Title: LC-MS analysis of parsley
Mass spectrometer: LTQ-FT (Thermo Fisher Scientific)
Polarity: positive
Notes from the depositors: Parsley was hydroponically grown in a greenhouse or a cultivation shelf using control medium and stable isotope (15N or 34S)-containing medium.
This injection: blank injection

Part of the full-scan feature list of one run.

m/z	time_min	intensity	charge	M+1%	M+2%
453.2098	104.71	5.7e3	-	-	-
504.2811	104.71	5.6e3	-	-	-
686.5569	104.71	5.4e3	-	-	-
640.5886	104.71	5.1e3	-	-	-
664.3917	104.71	4.8e3	-	-	-
616.5149	104.71	4.7e3	-	-	-
684.5776	104.71	4.5e3	-	-	-
789.3002	104.74	9.5e3	-	-	-
480.2803	104.74	8.3e3	-	-	-
381.0489	104.74	8.1e3	-	-	-
539.2829	104.74	6.8e3	-	-	-
562.3228	104.74	6.0e3	-	-	-
469.2406	104.74	5.8e3	-	-	-
600.4472	104.74	5.7e3	-	-	-
666.4282	104.74	5.6e3	-	-	-
495.2575	104.74	5.1e3	-	-	-
425.0156	104.74	5.1e3	-	-	-
589.2825	104.74	4.7e3	-	-	-
390.2126	104.74	4.5e3	-	-	-
467.2622	104.74	4.2e3	-	-	-
517.2630	104.78	7.4e3	-	-	-
398.2387	104.78	7.1e3	-	-	-
606.3491	104.78	6.7e3	-	-	-
582.5466	104.78	6.2e3	-	-	-
668.6199	104.78	6.1e3	-	-	-
1369.3894	104.78	6.1e3	-	-	-
497.2724	104.78	6.1e3	-	-	-
636.3605	104.78	6.0e3	-	-	-
378.2485	104.78	5.8e3	-	-	-
598.5049	104.78	5.5e3	-	-	-
600.3226	104.78	4.9e3	-	-	-
457.2048	104.78	4.8e3	-	-	-
572.4891	104.81	5.7e3	-	-	-
610.3445	104.81	5.7e3	-	-	-
474.3069	104.81	4.6e3	-	-	-
658.5262	104.81	4.3e3	-	-	-
409.2749	104.85	9.6e3	-	-	-
442.0196	104.85	9.2e3	-	-	-
454.2653	104.85	9.1e3	-	-	-
866.4624	104.85	8.3e3	-	-	-
529.2622	104.85	7.4e3	-	-	-
672.5420	104.85	7.2e3	-	-	-
356.4690	104.85	5.8e3	-	-	-
412.2546	104.85	5.7e3	-	-	-
754.6565	104.85	5.4e3	-	-	-
702.5527	104.85	4.7e3	-	-	-
432.2960	104.85	4.3e3	-	-	-
612.3599	104.85	4.1e3	-	-	-
448.2545	104.88	8.7e3	-	-	-
483.2567	104.88	8.7e3	-	-	-
381.0583	104.88	8.0e3	-	-	-
394.2438	104.88	8.0e3	-	-	-
376.2331	104.88	7.9e3	-	-	-
573.2888	104.88	7.8e3	-	-	-
501.2678	104.88	7.8e3	-	-	-
776.2333	104.88	6.9e3	-	-	-
602.3393	104.88	6.8e3	-	-	-
478.2653	104.88	6.7e3	-	-	-
329.1573	104.88	6.5e3	-	-	-
629.3150	104.88	6.2e3	-	-	-
424.2545	104.88	6.1e3	-	-	-
548.3438	104.88	6.0e3	-	-	-
408.2594	104.88	5.8e3	-	-	-
461.2360	104.88	5.6e3	-	-	-
517.5931	104.88	5.6e3	-	-	-
684.5423	104.88	5.6e3	-	-	-
334.8680	104.88	5.5e3	-	-	-
686.5212	104.88	5.4e3	-	-	-
616.4433	104.88	5.2e3	-	-	-
414.2333	104.88	5.1e3	-	-	-
724.6455	104.88	4.8e3	-	-	-
638.5728	104.88	4.5e3	-	-	-
366.2124	104.88	4.4e3	-	-	-
837.5600	104.88	4.3e3	-	-	-
526.4473	104.92	8.4e3	-	-	-
696.6143	104.92	7.7e3	-	-	-
538.3225	104.92	7.1e3	-	-	-
628.5156	104.92	6.8e3	-	-	-
584.4893	104.92	6.8e3	-	-	-
511.2516	104.92	6.7e3	-	-	-
404.2282	104.92	6.2e3	-	-	-
614.3388	104.92	6.1e3	-	-	-
612.5203	104.92	5.7e3	-	-	-
622.3806	104.92	5.3e3	-	-	-
663.4547	104.92	5.2e3	-	-	-
656.3859	104.92	4.3e3	-	-	-
552.5517	104.95	8.3e3	-	-	-
446.2752	104.95	8.1e3	-	-	-
470.2600	104.95	6.9e3	-	-	-
552.3020	104.95	6.8e3	-	-	-
387.1992	104.95	6.5e3	-	-	-
224.1858	104.95	6.5e3	-	-	-
1118.8689	104.95	6.2e3	-	-	-
514.4471	104.95	6.0e3	-	-	-
520.0891	104.95	6.0e3	-	-	-
448.2607	104.95	5.6e3	-	-	-
564.7205	104.99	8.5e3	-	-	-
502.2939	104.99	7.1e3	-	-	-
381.0524	104.99	6.3e3	-	-	-
284.2947	105.10	7.1e3	-	-	-
566.1926	105.10	7.0e3	-	-	-
280.1079	105.10	5.7e3	-	-	-
224.0119	105.14	8.0e3	-	-	-
456.2280	105.14	6.5e3	-	-	-
239.0812	105.14	6.4e3	-	-	-
334.8638	105.14	5.6e3	-	-	-
480.2997	105.14	4.7e3	-	-	-
279.1588	105.18	5.8e3	-	-	-
381.0407	105.18	5.1e3	-	-	-
303.8836	105.18	4.7e3	-	-	-
397.1909	105.24	6.7e3	-	-	-
411.2429	105.24	6.0e3	-	-	-
804.5461	105.24	6.0e3	-	-	-
1421.9789	105.24	4.4e3	-	-	-
443.2150	105.24	4.1e3	-	-	-
690.6367	105.28	9.5e3	-	-	-
613.9043	105.28	9.5e3	-	-	-
552.5163	105.28	7.2e3	-	-	-
607.4257	105.28	5.2e3	-	-	-
550.2588	105.28	4.3e3	-	-	-
504.1192	105.28	4.1e3	-	-	-
803.5425	105.31	6.3e3	-	-	-
690.6185	105.35	8.6e3	-	-	-
552.5037	105.35	8.1e3	-	-	-
480.4421	105.35	6.8e3	-	-	-
442.0042	105.35	5.6e3	-	-	-
442.0125	105.35	5.2e3	-	-	-
798.5865	105.35	4.2e3	-	-	-
381.0430	105.35	4.1e3	-	-	-
649.9895	105.38	9.1e3	-	-	-
1221.9910	105.38	7.8e3	-	-	-
535.3483	105.38	7.6e3	-	-	-
613.8803	105.38	7.0e3	-	-	-
480.4306	105.38	6.9e3	-	-	-
552.4925	105.38	5.4e3	-	-	-
441.9974	105.38	4.2e3	-	-	-
